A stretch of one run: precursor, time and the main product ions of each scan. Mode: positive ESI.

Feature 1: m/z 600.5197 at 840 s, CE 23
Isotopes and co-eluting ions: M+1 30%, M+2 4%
HIGH [above 33% of base peak]: 99.0144; 133.0858; 202.0893; 212.2006; 228.9655

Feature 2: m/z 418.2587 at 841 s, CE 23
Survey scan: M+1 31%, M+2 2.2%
HIGH [above 33% of base peak]: 88.8710; 166.8077; 185.0751; 210.7689; 214.7607; 228.9623; 228.9739; 321.8031

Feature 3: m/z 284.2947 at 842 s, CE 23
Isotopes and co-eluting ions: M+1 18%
HIGH [above 33% of base peak]: 284.2943

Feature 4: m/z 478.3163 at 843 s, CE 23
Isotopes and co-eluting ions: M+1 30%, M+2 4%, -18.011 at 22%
HIGH [above 33% of base peak]: 202.0780; 228.9677
MID [8-33%]: 59.9421; 74.9333; 75.9439; 76.9251; 314.3361; 315.2050; 348.2834

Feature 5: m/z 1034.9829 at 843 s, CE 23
HIGH [above 33% of base peak]: 202.0775
MID [8-33%]: 256.8043; 341.4136; 761.8666

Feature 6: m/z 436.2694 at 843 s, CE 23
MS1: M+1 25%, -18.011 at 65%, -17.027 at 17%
HIGH [above 33% of base peak]: 202.0779
MID [8-33%]: 81.1024; 117.8782; 191.0200; 228.9575; 228.9702; 322.9270; 427.8412

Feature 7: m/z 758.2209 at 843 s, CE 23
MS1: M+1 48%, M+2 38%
HIGH [above 33% of base peak]: 281.0511; 299.0618; 355.0699; 359.0292; 415.0370; 429.0887; 503.1076
MID [8-33%]: 202.0775; 239.0950; 341.0183

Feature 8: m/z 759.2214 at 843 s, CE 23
HIGH [above 33% of base peak]: 299.0619; 391.3545
MID [8-33%]: 202.0777; 281.0505; 300.0618; 355.0712; 359.0296; 429.0893; 430.0886; 504.1087

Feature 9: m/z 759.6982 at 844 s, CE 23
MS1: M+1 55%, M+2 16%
HIGH [above 33% of base peak]: 759.6990
MID [8-33%]: 299.0616; 391.3550
LOW [below 8%]: 202.0782; 281.0510; 300.0618; 355.0708; 429.0904; 430.0879; 504.1087

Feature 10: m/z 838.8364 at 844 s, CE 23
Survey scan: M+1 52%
HIGH [above 33% of base peak]: 102.1280; 202.0782
MID [8-33%]: 175.1886; 229.2132; 352.6681; 512.9070; 565.1606; 786.0903

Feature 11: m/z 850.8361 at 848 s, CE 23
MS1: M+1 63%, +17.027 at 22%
HIGH [above 33% of base peak]: 551.5021; 577.5177
LOW [below 8%]: 92.8938; 147.1332; 168.1735; 193.0513; 317.9589; 549.4859; 552.5092; 576.5059

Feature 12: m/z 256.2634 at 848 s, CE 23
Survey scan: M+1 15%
HIGH [above 33% of base peak]: 256.2631

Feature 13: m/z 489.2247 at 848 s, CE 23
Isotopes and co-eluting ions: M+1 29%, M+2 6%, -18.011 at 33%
HIGH [above 33% of base peak]: 489.2248
LOW [below 8%]: 65.0274; 139.0061; 228.9683; 275.0043; 288.1098; 303.0484; 377.1872; 407.3269; 433.2503

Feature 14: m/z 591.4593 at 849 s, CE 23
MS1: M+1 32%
HIGH [above 33% of base peak]: 591.4584
LOW [below 8%]: 124.9444

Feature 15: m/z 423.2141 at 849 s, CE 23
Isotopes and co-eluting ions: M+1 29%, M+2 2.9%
HIGH [above 33% of base peak]: 423.2139
LOW [below 8%]: 89.0598; 202.0659; 216.8851; 228.9597; 357.7711; 387.9306

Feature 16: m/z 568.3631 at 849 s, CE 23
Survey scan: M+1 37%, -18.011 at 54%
HIGH [above 33% of base peak]: 228.9647; 483.2718
MID [8-33%]: 109.0340; 127.1577; 200.1491; 276.1778; 467.1795

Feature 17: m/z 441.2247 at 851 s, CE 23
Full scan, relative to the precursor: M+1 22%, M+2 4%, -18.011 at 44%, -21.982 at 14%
HIGH [above 33% of base peak]: 441.2242
LOW [below 8%]: 228.9616

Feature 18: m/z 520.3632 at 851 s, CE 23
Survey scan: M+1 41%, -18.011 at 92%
HIGH [above 33% of base peak]: 136.1224; 158.8702; 202.0893; 228.9667; 265.8568; 517.7479

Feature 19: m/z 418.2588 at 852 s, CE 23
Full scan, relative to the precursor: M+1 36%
HIGH [above 33% of base peak]: 72.9816; 226.9838; 228.9566; 228.9705; 250.9922

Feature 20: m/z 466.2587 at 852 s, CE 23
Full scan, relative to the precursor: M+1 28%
HIGH [above 33% of base peak]: 63.0745; 93.9338; 199.0790; 261.0868; 381.1693

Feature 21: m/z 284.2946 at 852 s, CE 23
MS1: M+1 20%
HIGH [above 33% of base peak]: 284.2944

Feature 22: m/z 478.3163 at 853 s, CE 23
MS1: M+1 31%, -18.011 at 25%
HIGH [above 33% of base peak]: 163.1959; 228.9711; 366.8496; 370.9589; 415.7371; 420.0141; 470.8962

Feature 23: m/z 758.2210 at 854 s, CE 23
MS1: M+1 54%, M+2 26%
HIGH [above 33% of base peak]: 281.0511; 299.0616; 355.0695; 415.0367; 429.0880; 503.1068
MID [8-33%]: 221.0845; 239.0958; 341.0176; 359.0287

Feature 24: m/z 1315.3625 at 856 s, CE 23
HIGH [above 33% of base peak]: 221.0842; 225.0427; 299.0617; 355.0696; 429.0881
MID [8-33%]: 239.0949; 281.0512; 356.0710; 371.0999; 430.0897

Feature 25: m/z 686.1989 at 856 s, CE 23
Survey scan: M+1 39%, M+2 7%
HIGH [above 33% of base peak]: 355.0704; 429.0896; 430.0885; 431.0864
MID [8-33%]: 228.9674; 239.0947; 356.0697; 357.0689; 359.0287; 361.0259

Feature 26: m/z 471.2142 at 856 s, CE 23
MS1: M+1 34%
HIGH [above 33% of base peak]: 471.2139
LOW [below 8%]: 82.9563; 97.9186; 144.9849; 213.0337; 219.1238; 237.1336; 281.1010; 405.3205

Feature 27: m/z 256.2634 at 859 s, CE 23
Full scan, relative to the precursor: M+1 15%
HIGH [above 33% of base peak]: 256.2632
LOW [below 8%]: 202.0781

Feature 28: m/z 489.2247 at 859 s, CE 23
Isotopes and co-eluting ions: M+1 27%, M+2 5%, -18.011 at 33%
HIGH [above 33% of base peak]: 489.2252
LOW [below 8%]: 96.8585; 116.0842; 162.9267; 202.0779; 228.9655; 276.2800; 377.1881; 400.9857; 433.2510

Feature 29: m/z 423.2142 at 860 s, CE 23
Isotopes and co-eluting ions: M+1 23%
HIGH [above 33% of base peak]: 423.2141
LOW [below 8%]: 171.0347; 202.0778; 203.0820; 210.1823; 228.9716; 244.9153; 385.2208; 386.7173

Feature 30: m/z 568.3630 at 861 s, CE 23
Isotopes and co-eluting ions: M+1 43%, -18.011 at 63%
HIGH [above 33% of base peak]: 202.0894; 228.9647; 483.2712
MID [8-33%]: 123.9917; 152.9822; 169.0528; 296.0529; 500.8369

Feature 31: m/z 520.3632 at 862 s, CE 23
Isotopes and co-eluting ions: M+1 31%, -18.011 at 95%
HIGH [above 33% of base peak]: 66.9442; 93.0639; 99.0182; 102.9192; 202.0894; 228.9629; 463.1195

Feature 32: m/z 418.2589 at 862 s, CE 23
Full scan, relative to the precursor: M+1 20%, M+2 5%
HIGH [above 33% of base peak]: 202.9475; 228.9626; 228.9749; 229.0524; 323.8232

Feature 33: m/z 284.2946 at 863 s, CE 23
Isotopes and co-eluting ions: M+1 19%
HIGH [above 33% of base peak]: 284.2945

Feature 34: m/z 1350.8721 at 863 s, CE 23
HIGH [above 33% of base peak]: 221.0844; 299.0616; 355.0698; 429.0879
MID [8-33%]: 239.0948; 281.0507; 295.1036; 356.0710; 359.0290; 503.1070

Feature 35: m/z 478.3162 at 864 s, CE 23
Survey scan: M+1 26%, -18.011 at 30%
HIGH [above 33% of base peak]: 88.9380; 107.9599; 202.0894; 228.9637; 354.2308; 363.9851; 385.9419; 429.1684

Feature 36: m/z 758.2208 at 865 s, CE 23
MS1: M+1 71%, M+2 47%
HIGH [above 33% of base peak]: 281.0509; 299.0616; 355.0702; 415.0360; 429.0887; 503.1073
MID [8-33%]: 149.0450; 221.0848; 341.0182; 359.0285

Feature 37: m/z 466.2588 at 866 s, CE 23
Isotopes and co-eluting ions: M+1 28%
HIGH [above 33% of base peak]: 146.9591; 200.2171; 202.0659; 209.2221; 292.0294

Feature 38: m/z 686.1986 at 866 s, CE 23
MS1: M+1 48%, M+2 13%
HIGH [above 33% of base peak]: 357.0683; 429.0889; 430.0893; 431.0859
MID [8-33%]: 228.9622; 355.0704; 356.0710; 359.0287; 361.0262; 686.1991

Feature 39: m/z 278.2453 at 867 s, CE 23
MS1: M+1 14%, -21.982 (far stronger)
HIGH [above 33% of base peak]: 278.2448
MID [8-33%]: 61.0526; 62.0303; 95.0877; 100.9475; 200.8190; 202.0893; 228.9699; 259.7639

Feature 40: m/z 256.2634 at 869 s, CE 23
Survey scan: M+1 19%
HIGH [above 33% of base peak]: 256.2631

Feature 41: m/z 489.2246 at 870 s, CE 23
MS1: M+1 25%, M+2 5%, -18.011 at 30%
HIGH [above 33% of base peak]: 489.2250
LOW [below 8%]: 69.9885; 202.0893; 261.9475; 377.1887; 418.9960; 433.2504

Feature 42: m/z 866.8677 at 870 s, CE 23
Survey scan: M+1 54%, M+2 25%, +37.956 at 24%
HIGH [above 33% of base peak]: 102.1277; 171.2109; 174.8703; 202.0892; 280.2519; 435.6988

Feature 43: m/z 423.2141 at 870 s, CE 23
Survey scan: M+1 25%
HIGH [above 33% of base peak]: 423.2137
LOW [below 8%]: 89.0597; 91.8665; 115.9656; 133.9345; 182.1378; 228.9688; 260.2574

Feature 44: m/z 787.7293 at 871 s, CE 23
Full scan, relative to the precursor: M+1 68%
HIGH [above 33% of base peak]: 787.7324
MID [8-33%]: 184.0741; 419.3864
LOW [below 8%]: 102.1280; 150.1203; 194.9988; 202.0893; 238.7895; 246.8481; 604.3985

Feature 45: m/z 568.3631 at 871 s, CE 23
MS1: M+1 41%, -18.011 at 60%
HIGH [above 33% of base peak]: 483.2720
MID [8-33%]: 74.9789; 109.8983; 174.8589; 381.7948; 432.5017

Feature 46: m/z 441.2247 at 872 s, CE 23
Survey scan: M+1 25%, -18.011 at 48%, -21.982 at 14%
HIGH [above 33% of base peak]: 441.2243
LOW [below 8%]: 441.1911; 441.2983

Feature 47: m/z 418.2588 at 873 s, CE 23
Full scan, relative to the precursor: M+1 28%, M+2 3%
HIGH [above 33% of base peak]: 228.9603; 369.7425; 418.2588

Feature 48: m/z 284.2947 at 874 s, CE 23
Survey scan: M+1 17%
HIGH [above 33% of base peak]: 284.2945

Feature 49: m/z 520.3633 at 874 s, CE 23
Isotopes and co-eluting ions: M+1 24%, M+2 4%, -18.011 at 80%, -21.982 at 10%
HIGH [above 33% of base peak]: 202.0776
MID [8-33%]: 148.0055; 192.2343; 228.9678; 345.0313; 418.8007

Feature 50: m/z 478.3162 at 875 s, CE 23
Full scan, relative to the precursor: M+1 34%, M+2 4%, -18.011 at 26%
HIGH [above 33% of base peak]: 202.0775; 228.9650
MID [8-33%]: 60.9949; 147.0713; 147.8732; 176.8222; 187.9112; 203.0816; 315.0205

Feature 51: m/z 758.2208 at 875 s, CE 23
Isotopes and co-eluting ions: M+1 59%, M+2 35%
HIGH [above 33% of base peak]: 281.0511; 299.0616; 355.0703; 359.0286; 415.0370; 429.0890; 503.1075
MID [8-33%]: 202.0776; 221.0853; 239.0958

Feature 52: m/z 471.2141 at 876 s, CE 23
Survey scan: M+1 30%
HIGH [above 33% of base peak]: 471.2143
MID [8-33%]: 202.0779
LOW [below 8%]: 64.9495; 169.0347; 237.1335; 318.6589; 385.4510; 405.0805; 405.3229

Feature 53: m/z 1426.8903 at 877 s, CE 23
HIGH [above 33% of base peak]: 221.0844; 299.0613; 355.0698; 356.0698; 429.0889
MID [8-33%]: 225.0432; 239.0954; 281.0514; 430.0898; 431.0874

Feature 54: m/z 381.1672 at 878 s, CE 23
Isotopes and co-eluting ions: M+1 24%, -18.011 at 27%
HIGH [above 33% of base peak]: 381.1670
LOW [below 8%]: 351.2288

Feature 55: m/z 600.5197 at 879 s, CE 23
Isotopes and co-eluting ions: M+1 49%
HIGH [above 33% of base peak]: 127.7023; 203.6856; 228.9693
MID [8-33%]: 96.4168; 109.3367; 461.7650

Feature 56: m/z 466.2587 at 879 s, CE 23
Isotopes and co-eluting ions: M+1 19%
HIGH [above 33% of base peak]: 65.9839; 96.0418; 101.9407; 107.9669; 125.1449; 212.8457; 249.2991; 413.7554; 452.9342

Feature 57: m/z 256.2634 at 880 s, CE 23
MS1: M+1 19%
HIGH [above 33% of base peak]: 256.2632

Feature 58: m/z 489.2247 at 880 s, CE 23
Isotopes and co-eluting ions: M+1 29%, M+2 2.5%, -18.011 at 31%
HIGH [above 33% of base peak]: 489.2254
LOW [below 8%]: 122.9532; 145.8622; 182.8967; 377.1882; 433.2493

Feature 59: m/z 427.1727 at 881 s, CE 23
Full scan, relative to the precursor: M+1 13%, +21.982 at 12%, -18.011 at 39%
HIGH [above 33% of base peak]: 427.1727
LOW [below 8%]: 52.0443; 55.9207; 81.0698; 82.0730; 97.0486; 112.9160; 155.1432; 155.8263; 156.1465

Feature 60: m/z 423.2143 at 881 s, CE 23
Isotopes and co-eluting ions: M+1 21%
HIGH [above 33% of base peak]: 423.2138
LOW [below 8%]: 89.0596; 133.0859; 175.2281; 202.0894; 218.1577

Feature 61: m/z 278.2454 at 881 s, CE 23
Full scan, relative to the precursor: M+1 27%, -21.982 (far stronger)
HIGH [above 33% of base peak]: 278.2455
MID [8-33%]: 277.0283; 278.1847; 278.2133

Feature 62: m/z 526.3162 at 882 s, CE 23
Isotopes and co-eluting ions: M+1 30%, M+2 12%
HIGH [above 33% of base peak]: 441.2244
MID [8-33%]: 107.9668; 132.9029; 133.0862; 182.8275; 189.9273; 259.9784; 295.2921; 327.2016; 328.7638

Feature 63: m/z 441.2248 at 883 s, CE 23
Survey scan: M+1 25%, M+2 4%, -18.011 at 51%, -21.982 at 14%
HIGH [above 33% of base peak]: 441.2244
LOW [below 8%]: 228.9695

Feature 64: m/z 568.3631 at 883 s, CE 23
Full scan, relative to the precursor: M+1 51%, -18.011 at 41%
HIGH [above 33% of base peak]: 483.2724
MID [8-33%]: 75.9049; 202.0872; 228.9631; 370.7414; 399.8064

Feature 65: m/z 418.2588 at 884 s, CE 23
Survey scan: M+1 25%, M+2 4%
HIGH [above 33% of base peak]: 78.0743; 103.1426; 108.0276; 111.8521; 118.1507; 209.0482; 228.9636; 305.3552

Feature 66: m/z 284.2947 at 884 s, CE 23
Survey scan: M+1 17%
HIGH [above 33% of base peak]: 284.2944

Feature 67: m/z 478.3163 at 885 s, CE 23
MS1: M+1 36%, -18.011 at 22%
HIGH [above 33% of base peak]: 63.9427; 82.9675; 91.0964; 130.1465; 189.0424; 228.9637; 230.8565; 345.0909; 367.0697; 476.3840

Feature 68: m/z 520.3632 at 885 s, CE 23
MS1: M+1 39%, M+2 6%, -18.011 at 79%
HIGH [above 33% of base peak]: 59.9291; 77.8706; 148.0657; 228.9625; 333.3398; 463.8823

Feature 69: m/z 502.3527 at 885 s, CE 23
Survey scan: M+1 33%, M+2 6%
HIGH [above 33% of base peak]: 62.9159; 70.0037; 99.8712; 107.0657; 228.9640; 281.0510; 299.0610; 415.0367; 457.1882; 502.3524

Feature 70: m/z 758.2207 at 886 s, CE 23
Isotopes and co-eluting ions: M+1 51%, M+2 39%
HIGH [above 33% of base peak]: 281.0511; 299.0616; 355.0695; 359.0286; 415.0363; 429.0887; 503.1075
MID [8-33%]: 221.0833; 239.0951; 341.0179

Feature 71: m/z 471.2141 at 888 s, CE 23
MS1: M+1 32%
HIGH [above 33% of base peak]: 471.2139
LOW [below 8%]: 66.9256; 163.0608; 228.9693; 252.9238; 367.9997; 405.3205

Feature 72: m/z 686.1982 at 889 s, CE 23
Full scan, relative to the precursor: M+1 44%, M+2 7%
HIGH [above 33% of base peak]: 429.0881; 430.0883; 431.0867
MID [8-33%]: 221.0841; 355.0690; 356.0709; 357.0686; 359.0284; 361.0264; 686.1978

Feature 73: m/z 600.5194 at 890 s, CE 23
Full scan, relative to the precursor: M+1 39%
HIGH [above 33% of base peak]: 202.0781
MID [8-33%]: 89.0596; 133.0864; 148.1359; 159.1454; 203.0824; 270.9979; 328.3563; 387.9954; 490.7695

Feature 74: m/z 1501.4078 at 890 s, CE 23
HIGH [above 33% of base peak]: 221.0850; 299.0621; 355.0699; 429.0892
MID [8-33%]: 281.0514; 356.0704; 359.0289; 371.0995; 430.0891; 431.0883

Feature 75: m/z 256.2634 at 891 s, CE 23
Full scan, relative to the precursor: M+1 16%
HIGH [above 33% of base peak]: 256.2633

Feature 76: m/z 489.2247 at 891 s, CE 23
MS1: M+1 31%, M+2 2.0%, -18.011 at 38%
HIGH [above 33% of base peak]: 489.2253
LOW [below 8%]: 186.8397; 202.0779; 228.9633; 361.3541; 377.1896; 433.2501

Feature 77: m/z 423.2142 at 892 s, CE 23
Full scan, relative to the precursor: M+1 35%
HIGH [above 33% of base peak]: 423.2140
LOW [below 8%]: 71.0856; 89.0600; 119.0204; 124.8442; 227.2286; 228.9633; 246.0117

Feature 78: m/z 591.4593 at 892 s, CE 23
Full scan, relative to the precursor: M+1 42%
HIGH [above 33% of base peak]: 591.4587
LOW [below 8%]: 228.9691

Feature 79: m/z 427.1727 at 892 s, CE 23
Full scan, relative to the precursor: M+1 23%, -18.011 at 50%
HIGH [above 33% of base peak]: 427.1725
LOW [below 8%]: 63.0435; 66.0976; 81.0698; 95.0855; 155.1436; 192.9368; 423.2463

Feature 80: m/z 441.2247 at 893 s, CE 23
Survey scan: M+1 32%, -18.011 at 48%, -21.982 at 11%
HIGH [above 33% of base peak]: 441.2243
LOW [below 8%]: 228.9652

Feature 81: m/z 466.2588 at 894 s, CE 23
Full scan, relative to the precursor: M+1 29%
HIGH [above 33% of base peak]: 86.9802; 228.9596; 228.9743; 381.1700; 409.3117

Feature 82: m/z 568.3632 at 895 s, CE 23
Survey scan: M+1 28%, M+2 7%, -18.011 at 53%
HIGH [above 33% of base peak]: 202.0894; 483.2725
MID [8-33%]: 91.0652; 169.9297; 228.9702; 234.8706; 287.8219; 377.1252; 466.9457

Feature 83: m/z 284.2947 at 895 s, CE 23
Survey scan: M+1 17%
HIGH [above 33% of base peak]: 284.2947

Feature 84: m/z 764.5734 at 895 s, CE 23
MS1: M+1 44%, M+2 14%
HIGH [above 33% of base peak]: 102.1277
MID [8-33%]: 607.3907; 663.4531
LOW [below 8%]: 85.1014; 202.0891; 228.9591; 228.9712; 467.3729; 491.3723; 510.1402

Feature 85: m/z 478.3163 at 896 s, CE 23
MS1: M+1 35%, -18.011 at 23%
HIGH [above 33% of base peak]: 53.0146; 66.0896; 75.9923; 157.0438; 210.1758; 228.9605; 228.9728; 245.8215

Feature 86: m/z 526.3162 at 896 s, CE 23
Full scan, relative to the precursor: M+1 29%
HIGH [above 33% of base peak]: 441.2236
MID [8-33%]: 74.0991; 107.9669; 158.9663; 202.0894; 327.2025; 342.9980; 409.8299; 440.8173; 454.0872

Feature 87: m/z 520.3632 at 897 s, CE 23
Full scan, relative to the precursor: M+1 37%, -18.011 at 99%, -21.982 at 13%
HIGH [above 33% of base peak]: 76.1004; 228.9671; 509.7044

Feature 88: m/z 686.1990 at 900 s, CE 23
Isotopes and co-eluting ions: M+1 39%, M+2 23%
HIGH [above 33% of base peak]: 355.0700; 357.0670; 359.0287; 361.0264; 429.0897; 430.0891; 431.0869
MID [8-33%]: 221.0843; 341.0179; 686.2014

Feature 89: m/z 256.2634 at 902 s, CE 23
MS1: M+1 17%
HIGH [above 33% of base peak]: 256.2632

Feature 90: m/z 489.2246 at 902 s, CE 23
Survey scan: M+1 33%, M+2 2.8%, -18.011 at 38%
HIGH [above 33% of base peak]: 489.2250
LOW [below 8%]: 60.9725; 228.9656; 327.6851; 373.1219; 377.1884; 433.2513

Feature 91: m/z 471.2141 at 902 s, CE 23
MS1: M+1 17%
HIGH [above 33% of base peak]: 471.2137
LOW [below 8%]: 81.9698; 81.9741; 151.0535; 210.2593; 219.1226; 228.9658; 232.0804; 237.1330; 405.3219

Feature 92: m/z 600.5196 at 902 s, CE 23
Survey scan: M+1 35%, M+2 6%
HIGH [above 33% of base peak]: 77.0359; 77.0392; 201.0694; 359.7100; 387.0197; 521.3324

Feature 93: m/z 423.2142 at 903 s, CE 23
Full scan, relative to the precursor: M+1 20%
HIGH [above 33% of base peak]: 423.2139
LOW [below 8%]: 89.0598; 120.1619; 133.0861; 181.0080; 190.0873; 207.8225; 350.8766; 364.0692

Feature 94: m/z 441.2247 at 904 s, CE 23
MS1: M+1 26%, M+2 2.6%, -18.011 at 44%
HIGH [above 33% of base peak]: 441.2242
LOW [below 8%]: 228.9681

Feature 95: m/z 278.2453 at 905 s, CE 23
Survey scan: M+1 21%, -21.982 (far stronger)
HIGH [above 33% of base peak]: 202.0778; 278.2458
MID [8-33%]: 54.0133; 70.9240; 82.0899; 160.8854; 187.8761

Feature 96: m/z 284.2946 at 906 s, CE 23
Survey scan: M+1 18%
HIGH [above 33% of base peak]: 284.2946
LOW [below 8%]: 202.0780

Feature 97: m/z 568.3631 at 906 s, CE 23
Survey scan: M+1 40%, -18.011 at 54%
HIGH [above 33% of base peak]: 202.0777; 483.2718
MID [8-33%]: 105.9624; 116.0578; 176.8080; 361.4448; 438.3565; 535.2433

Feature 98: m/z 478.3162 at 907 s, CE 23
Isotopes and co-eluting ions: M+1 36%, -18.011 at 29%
HIGH [above 33% of base peak]: 202.0776
MID [8-33%]: 51.0630; 64.0372; 203.0818; 228.9612; 228.9736; 245.2652; 392.1780

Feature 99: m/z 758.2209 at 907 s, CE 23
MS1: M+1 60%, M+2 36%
HIGH [above 33% of base peak]: 281.0504; 299.0616; 355.0698; 359.0280; 415.0360; 429.0886; 503.1070
MID [8-33%]: 149.0450; 221.0842; 239.0953

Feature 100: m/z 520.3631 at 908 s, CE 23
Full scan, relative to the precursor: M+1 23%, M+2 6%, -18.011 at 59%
HIGH [above 33% of base peak]: 198.9854; 228.9705; 280.0500; 315.8433; 361.7362; 387.1929; 466.0605

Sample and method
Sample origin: Homo sapiens
MS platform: Thermo Orbitrap Exploris 240
Strain: HFF-hTERT fibroblasts
Treatment: HCMV infection (TB40/E-GFP)
Material: cultured fibroblast cells
Time: 24 hours post infection
Sample: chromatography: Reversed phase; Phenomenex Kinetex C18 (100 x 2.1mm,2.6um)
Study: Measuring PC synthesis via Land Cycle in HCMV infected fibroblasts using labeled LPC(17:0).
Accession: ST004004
